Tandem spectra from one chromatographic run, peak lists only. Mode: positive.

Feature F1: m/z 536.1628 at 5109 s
strong (>30%): 299.0609 281.0503 415.0353 149.0444
medium (5-30%): 344.9752 359.0272 221.0840 167.0551 223.0633 341.0175 503.1053
weak (<5%): 239.0933 225.0410 476.8699

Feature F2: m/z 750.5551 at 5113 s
strong (>30%): 609.6747 390.3752 732.6790 365.2834 364.3156 707.6064 733.5751 652.6805
medium (5-30%): 731.8428 651.7173 690.1989 665.3651 706.3406 361.3238

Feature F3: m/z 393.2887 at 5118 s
strong (>30%): 375.2748
medium (5-30%): 311.2199 281.1373 349.0653 333.1170 351.0763 305.2595 376.1916 329.2438 279.1794 331.2456 307.9842 133.1231 193.2124

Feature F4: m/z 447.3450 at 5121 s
strong (>30%): 289.0646 141.0445 447.3423
medium (5-30%): 307.1380 429.3490 99.1371 149.0180
weak (<5%): 419.2381 362.0651 387.1299 409.1364 321.3616 405.1588 166.9918

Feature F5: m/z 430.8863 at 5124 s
strong (>30%): 320.8860 318.9075
medium (5-30%): 208.9035 210.8536
weak (<5%): 311.2570 412.3446 98.9631 395.1888 413.2860 343.0587 349.1393

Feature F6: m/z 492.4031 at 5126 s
strong (>30%): 447.3669
medium (5-30%): 474.4232 432.3395 270.2336 475.3085
weak (<5%): 446.7183 457.3111 434.3486 407.1645 404.1665 460.5131 405.4055 420.0676 483.9628

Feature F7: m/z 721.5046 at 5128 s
strong (>30%): 703.6122 661.5184 623.4816 636.2983 702.7371
medium (5-30%): 704.6056 580.5967 633.1599 663.4031 705.8563 647.6010 545.5946 437.2809 711.7638

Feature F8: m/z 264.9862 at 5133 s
strong (>30%): 247.1360
medium (5-30%): 205.1465 177.1308 246.2958 137.1750 207.1063 123.0621 135.0325 149.1086 127.1136 163.1153 95.0884 248.2257
weak (<5%): 218.9573

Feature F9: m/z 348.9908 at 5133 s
strong (>30%): 288.9826 184.9851 331.2498 216.9246 173.8207 123.0796 183.8340 312.0320 125.1556

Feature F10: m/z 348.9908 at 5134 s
strong (>30%): 331.2712 332.1810 289.1223 330.3210 290.8287
medium (5-30%): 267.0379 213.1421 320.0168 321.2885 287.2503 332.8440 317.1000 194.0861 288.2688

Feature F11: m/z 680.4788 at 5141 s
strong (>30%): 662.5566 624.3365 663.6151
medium (5-30%): 620.4398 622.2963 595.4069 516.1102 606.4842 597.8397 634.6292 636.3358 645.7252 526.6848 608.6890

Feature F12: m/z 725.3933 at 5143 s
strong (>30%): 627.5437
medium (5-30%): 351.1962 364.2215 708.5610 707.4994 681.4343 665.3186 605.5504 706.6801 626.5281 339.8826
weak (<5%): 333.2979 682.5802 365.2159

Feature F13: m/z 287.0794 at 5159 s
strong (>30%): 177.0063
medium (5-30%): 269.2271 105.0221 241.1581 227.0280
weak (<5%): 270.2252 213.1296 243.1736 178.1212 155.1806 245.0331 139.1140 225.1702 123.0959

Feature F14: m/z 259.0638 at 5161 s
strong (>30%): 241.1692 217.0491 242.0606 213.0736 199.0934 201.1722
medium (5-30%): 156.9798 185.1258 90.1225 171.1135 203.2084 129.0676 174.0209 153.0124

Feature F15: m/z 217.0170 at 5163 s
strong (>30%): 199.1645 157.1658 173.0818 155.1025
medium (5-30%): 198.2476 124.0026 161.0878 129.0087 181.1548 159.0406 200.2400 119.1030 135.0162 147.1039

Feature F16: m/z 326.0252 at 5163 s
strong (>30%): 266.9888 266.0049 224.9781
medium (5-30%): 223.9774
weak (<5%): 284.0150 284.9996 222.9921 233.0354 248.9707

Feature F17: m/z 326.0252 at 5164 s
strong (>30%): 265.9781 308.1808 266.9234
medium (5-30%): 307.2586 210.2354 309.1865 289.2705 244.0618 268.1600
weak (<5%): 211.2181 233.1333 240.2711 251.9266 197.1777

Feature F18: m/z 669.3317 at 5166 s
strong (>30%): 651.5397 295.2480 652.4162 311.2979 610.8503 609.4558 283.2375 312.2630
medium (5-30%): 571.5206 650.6797 584.3550 625.7063 587.2721 340.0695

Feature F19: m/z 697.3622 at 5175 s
strong (>30%): 599.4719 311.2693
medium (5-30%): 680.4390 577.5745 679.4086 600.1779 637.2642 612.1899 678.6460 659.3370
weak (<5%): 614.9570 609.3836 453.2721 340.0728

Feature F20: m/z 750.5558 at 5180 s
strong (>30%): 609.5576 732.4813 390.4020 652.6204 733.6560 364.3148 665.3195 707.4478
medium (5-30%): 690.6885 361.3400 365.2901 689.7736 705.6917 692.6556

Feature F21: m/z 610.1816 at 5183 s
strong (>30%): 285.0087 355.0686 221.0835 149.0443 299.0610
medium (5-30%): 283.2622 281.0501 239.0940 400.9839 418.9946 344.9764 167.0555 266.9984 225.0424

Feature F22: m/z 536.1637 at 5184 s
strong (>30%): 299.0609 281.0504 415.0354 149.0444
medium (5-30%): 344.9753 359.0280 221.0835 167.0549 223.0632 341.0170 503.1089 239.0929
weak (<5%): 476.8708 326.9673

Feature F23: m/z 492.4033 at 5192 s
strong (>30%): 447.2854
medium (5-30%): 474.2626 475.3583 432.0914 433.2305
weak (<5%): 270.1698 404.2186 407.0842 448.1799 450.3460 411.4523 342.0175 434.2277 456.3313

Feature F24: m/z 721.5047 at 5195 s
strong (>30%): 661.2310 703.7150 704.6907 580.6265 702.7377 636.3527 663.4927
medium (5-30%): 184.1624 639.6492 595.4738 675.5349 606.6402 591.4487 623.6006

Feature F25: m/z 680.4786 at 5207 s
strong (>30%): 662.5002 663.4852 595.2512 624.5107 620.2978
medium (5-30%): 635.4617 608.3042 513.0912 578.6088 619.1175 650.3604 480.3568 550.4730 622.2804

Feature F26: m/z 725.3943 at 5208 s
strong (>30%): 627.5898
medium (5-30%): 351.3185 707.5094 605.6154 665.3594 681.7037 708.3545 333.3212 667.3501 706.8215 364.3133 643.1819 682.6554 626.5183

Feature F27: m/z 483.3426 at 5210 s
strong (>30%): 465.3488 466.5132 423.3193 329.2670 353.1249 409.2702
medium (5-30%): 401.1494 227.1087 395.3205 425.2524 398.1756 237.1330 295.1865 343.3467

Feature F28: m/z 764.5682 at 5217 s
strong (>30%): 623.5120
medium (5-30%): 746.5399
weak (<5%): 747.7209 705.0671 184.0790 679.4611 579.6268 706.9951 624.4553 706.0552 721.5161 704.1727 683.6903 728.3483

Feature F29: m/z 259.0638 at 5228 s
strong (>30%): 241.2176 213.0772 199.0494 217.1078 203.1347 240.2217
medium (5-30%): 242.2392 185.1277 224.2452 195.0581 157.0461 171.2205 223.1614 202.2009

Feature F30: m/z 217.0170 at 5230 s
strong (>30%): 157.0042 199.1267 172.9753 155.0886
medium (5-30%): 143.0091 105.1224 147.1280 133.0591 176.1470 200.1436 111.1196 113.9787 157.9512 89.1110

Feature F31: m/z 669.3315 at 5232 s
strong (>30%): 652.3889 311.2740 295.3242 609.3060 650.6954 340.0627 651.4778 283.2562
medium (5-30%): 571.5498 595.3096 633.5264 413.3924 551.1586 553.3921

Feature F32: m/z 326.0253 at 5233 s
strong (>30%): 266.9887 224.9780 266.0048
medium (5-30%): 223.9772
weak (<5%): 233.0356 153.0694 222.9926 251.0462 248.9720 284.9990 229.1001 284.0156

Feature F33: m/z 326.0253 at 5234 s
strong (>30%): 265.9694 267.0432
medium (5-30%): 308.1784 309.1561 307.2502 283.0430
weak (<5%): 238.1525 241.0278 191.1540 277.2509 269.2080 280.2307 271.2732 208.2519

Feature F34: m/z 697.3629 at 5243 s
strong (>30%): 599.5018 323.3562
medium (5-30%): 680.4320 311.2736 679.5244 637.1636 678.8239 653.2377 612.1628 312.3353
weak (<5%): 577.5542 340.0228 637.9757 615.1235

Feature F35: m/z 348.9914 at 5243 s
strong (>30%): 184.9855 288.9822 104.9920 257.7863 289.1360 123.0791 109.1009 345.3687
medium (5-30%): 200.1774 306.9961 231.1630 331.1393

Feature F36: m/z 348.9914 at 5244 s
strong (>30%): 331.2029
medium (5-30%): 266.9832 306.2145 266.1182 291.1328 289.1437 313.2779 330.3063 207.1629 264.1185 305.0625 332.1668 161.9781 299.2714

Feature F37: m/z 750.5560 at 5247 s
strong (>30%): 750.5657 609.5845 390.2985 732.6761 707.6276
medium (5-30%): 652.6244 365.3252 731.9385 705.6483 364.3983 690.6301 690.0164 361.1537 691.8141

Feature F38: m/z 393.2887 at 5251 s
strong (>30%): 393.2943 375.3477
medium (5-30%): 333.1634 319.2556 311.1563 334.9951 261.1426 253.1318
weak (<5%): 305.3645 322.3443 349.3091 347.1928 197.0864 331.1572

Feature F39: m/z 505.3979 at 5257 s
strong (>30%): 487.4666 445.3793 447.3221
medium (5-30%): 488.3414 446.3229 496.9175 423.2409 417.2640 420.2268 335.2111 469.5146 431.2108 403.1610 462.2264

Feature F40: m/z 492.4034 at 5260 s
strong (>30%): 447.3544
medium (5-30%): 474.4007 475.3509 407.2182
weak (<5%): 404.9919 270.2753 410.1124 483.4150 434.3526 376.1486 448.4037 430.4372 418.2970 374.3306

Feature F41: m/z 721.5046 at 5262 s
strong (>30%): 703.7919 702.9247 623.3552 661.5140 657.7408 663.5094 636.0377
medium (5-30%): 660.6375 595.4554 580.7266 678.8418 578.3513 532.6130 449.2964

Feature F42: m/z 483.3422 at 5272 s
strong (>30%): 423.1221 465.4100 425.1613 398.1649 466.2537 395.1149 439.1248
medium (5-30%): 401.1145 295.1561 337.1600 343.2861 227.1281 353.2530 237.0446

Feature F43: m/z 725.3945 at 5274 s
strong (>30%): 627.5984 351.3093
medium (5-30%): 707.5640 708.4113 605.5676 666.8770 681.6011 643.2257 665.5673 706.8273 364.4055
weak (<5%): 365.3351 339.9062 626.4621

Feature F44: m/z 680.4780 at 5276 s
strong (>30%): 662.5529 624.2292 663.4526
medium (5-30%): 595.2194 396.3303 452.4507 622.2482 620.0881 608.3756 568.2843 653.1136 547.5058 325.2181 613.4600

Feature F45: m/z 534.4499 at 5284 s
strong (>30%): 516.4922 517.3660 474.4990 449.1801 452.3855
medium (5-30%): 525.8076 471.3381 478.2202 498.5556 490.8729 489.4186 453.2458 269.0367 491.5403

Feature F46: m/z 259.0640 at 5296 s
strong (>30%): 241.1411 213.1814 199.1160 217.0590 240.2090 242.1217 185.0762
medium (5-30%): 211.1282 227.2115 149.0512 112.1173 145.0700 174.0601 90.0904

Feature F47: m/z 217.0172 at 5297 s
strong (>30%): 199.0751 155.0475 157.1140 173.1543
medium (5-30%): 175.1605 111.1511 157.9979 189.1560 161.0537 142.9928 120.0292 174.0782
weak (<5%): 156.1397 198.0441

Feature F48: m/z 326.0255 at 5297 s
strong (>30%): 266.9891 266.0051 224.9784
weak (<5%): 223.9777 233.0351 284.0153 222.9929 248.9734 285.0003 153.0700

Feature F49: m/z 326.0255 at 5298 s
strong (>30%): 265.9527 266.9945
medium (5-30%): 308.1918 307.1793 309.1646 280.2291 269.1938 138.1064 282.1927 268.2797
weak (<5%): 264.9904 285.2059 281.3161 212.1160

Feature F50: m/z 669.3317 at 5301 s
strong (>30%): 295.1859 311.2418 652.3538 651.3408 609.2763 283.2151 611.2057 312.3574
medium (5-30%): 587.2327 340.0820 571.6089 584.3552 399.1421 610.1250

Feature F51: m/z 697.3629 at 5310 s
strong (>30%): 599.4990 680.5077
medium (5-30%): 323.3111 311.2680 678.9435 679.8926 577.5646 637.3527 612.2341 340.0089
weak (<5%): 639.0930 525.4056 615.1730 600.3815

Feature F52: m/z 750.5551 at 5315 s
strong (>30%): 609.4617 390.3205 732.6759 365.2191 733.6837 707.4318
medium (5-30%): 361.3216 665.1692 741.5176 364.3185 690.4929 387.0339 652.6223 651.6736

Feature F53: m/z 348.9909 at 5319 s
strong (>30%): 288.9826 184.9852
medium (5-30%): 114.8811 331.2507 334.7450 109.1004 191.1756 316.9325 298.2082 335.0825 136.0674

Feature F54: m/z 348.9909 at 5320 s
strong (>30%): 331.2899 330.2460 289.1950
medium (5-30%): 291.1398 267.0742 302.2738 332.1490 307.9495 260.9259 191.1609 176.1447 187.0918 303.3399 149.1762

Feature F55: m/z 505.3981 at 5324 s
strong (>30%): 487.4347 445.2406
medium (5-30%): 488.2324 431.3478 447.2480 421.2359 496.8484 420.0650 341.1747 417.2750 253.1999 415.0940 497.5509 469.5163

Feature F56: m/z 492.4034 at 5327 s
strong (>30%): 447.4556 492.4037 474.4257
medium (5-30%): 475.3663 270.2253 434.1245 446.3540 407.1343 432.3641 408.0591 409.7258
weak (<5%): 338.2108 461.9166 392.6859

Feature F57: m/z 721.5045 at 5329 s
strong (>30%): 661.5160 636.2571 703.5679 704.4368 702.8259 441.3462 685.6021 606.6339 623.6335
medium (5-30%): 601.6351 594.1477 595.3192 619.3173 580.6459

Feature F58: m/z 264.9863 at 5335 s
strong (>30%): 222.9760 264.9862 223.9773
medium (5-30%): 224.9780 247.2415
weak (<5%): 97.1010 109.1009 135.1166 95.0854 149.1321 221.9921 121.1010 111.1166 123.1169

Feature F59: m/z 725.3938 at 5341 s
strong (>30%): 627.5593
medium (5-30%): 351.3524 707.4788 605.6110 708.4059 665.4833 706.7369 681.5878 643.1392 333.3043 640.3052 364.1794 626.6663
weak (<5%): 340.0868

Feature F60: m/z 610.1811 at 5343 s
strong (>30%): 355.0689
medium (5-30%): 285.0091 221.0838 149.0446 299.0611 239.0943 281.0502 283.2622 415.0351 400.9828 418.9950
weak (<5%): 167.0544 344.9787 266.9995

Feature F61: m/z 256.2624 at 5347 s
strong (>30%): 238.2956 239.1460
medium (5-30%): 198.1702 214.1235 221.1384 219.1691 196.2018 144.1326 186.1913 130.1350 195.1026 212.2207 210.2603 123.0243

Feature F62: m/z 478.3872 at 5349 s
strong (>30%): 478.3923 460.5280 418.2810 393.0963
medium (5-30%): 461.3208 433.3049 459.7249 420.1262 417.1533 390.3162 396.1237 356.9424 419.0851 404.2450

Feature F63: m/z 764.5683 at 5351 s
strong (>30%): 623.5653
medium (5-30%): 746.7111 704.6232
weak (<5%): 679.3019 706.9287 747.6500 722.4064 680.3293 624.4601 184.1261 729.7745 579.7080 705.5414 665.4446

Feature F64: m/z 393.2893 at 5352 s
strong (>30%): 375.3656 335.2015 311.2409 281.1465 307.9701 333.1625
medium (5-30%): 279.9786 376.1661 287.0976 163.1449 155.0198 357.1492 351.2148 305.1113

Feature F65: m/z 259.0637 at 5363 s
strong (>30%): 241.0614 199.1200 213.0816 242.1599
medium (5-30%): 231.1184 217.0260 171.1228 131.0770 117.0622 156.9321 167.0480 97.1071 211.1100 172.9382

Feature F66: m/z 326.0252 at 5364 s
strong (>30%): 266.9888 266.0048 224.9781
medium (5-30%): 223.9773
weak (<5%): 222.9934 284.9996 233.0359 284.0163 248.9726

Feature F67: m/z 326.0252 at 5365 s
strong (>30%): 266.0443 267.1411 308.2393
medium (5-30%): 265.1844 307.2489 309.3019 193.0114 280.3307 252.1681 268.1904
weak (<5%): 132.1035 225.0259 153.1328 206.1916

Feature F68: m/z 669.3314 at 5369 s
strong (>30%): 652.3870 311.3425 283.2920 651.0615 339.8736 584.2322 651.7169 571.5903
medium (5-30%): 581.2974 284.3336 609.3290 486.3727 495.3389 595.4550

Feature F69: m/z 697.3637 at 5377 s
strong (>30%): 599.5265 680.4376
medium (5-30%): 577.5377 339.9737 679.5444 637.3297 639.4247 612.3320
weak (<5%): 678.6857 567.6366 653.2654 312.3135 661.9312 555.3946

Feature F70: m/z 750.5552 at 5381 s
strong (>30%): 750.5554 609.6572 390.2830 732.7341
medium (5-30%): 733.5714 665.1886 690.4840 707.7124 364.2701 652.7588 731.8673 691.7533 667.9351 365.2303

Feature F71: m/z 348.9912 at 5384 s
strong (>30%): 184.9858 112.0755 288.9827 95.0856 123.0799 123.1152 109.1020 149.0229 289.1331 226.8711 90.0111 131.8349

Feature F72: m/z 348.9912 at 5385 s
strong (>30%): 331.2115 267.0747
medium (5-30%): 330.3273 233.1136 332.2012 258.9908 314.2505 289.1889 291.1082 293.2896 261.1013 305.1572 247.2339 306.9921

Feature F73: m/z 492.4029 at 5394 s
strong (>30%): 447.3127
medium (5-30%): 474.4774 270.1623 432.3605 475.4565 410.9776
weak (<5%): 433.2216 407.0804 410.2157 431.6779 434.2318 430.4736 457.3583 483.8172

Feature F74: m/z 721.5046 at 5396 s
strong (>30%): 661.4659 703.7024 677.3741 702.9705
medium (5-30%): 685.3448 704.5487 647.3325 623.7814 559.4136 636.2584 548.5884 660.5656 712.4683 184.0647

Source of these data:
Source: Mus musculus
Acquired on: LTQ Orbitrap Velos
Sample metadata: treatment: mock (PBS); strain: C57BL/6J; extract: MPLEx chloroform/methanol, lipid phase; time: 4 days; material: brain cortex; method: LC-MS/MS lipidomics, positive mode, C18 150 mm
Title: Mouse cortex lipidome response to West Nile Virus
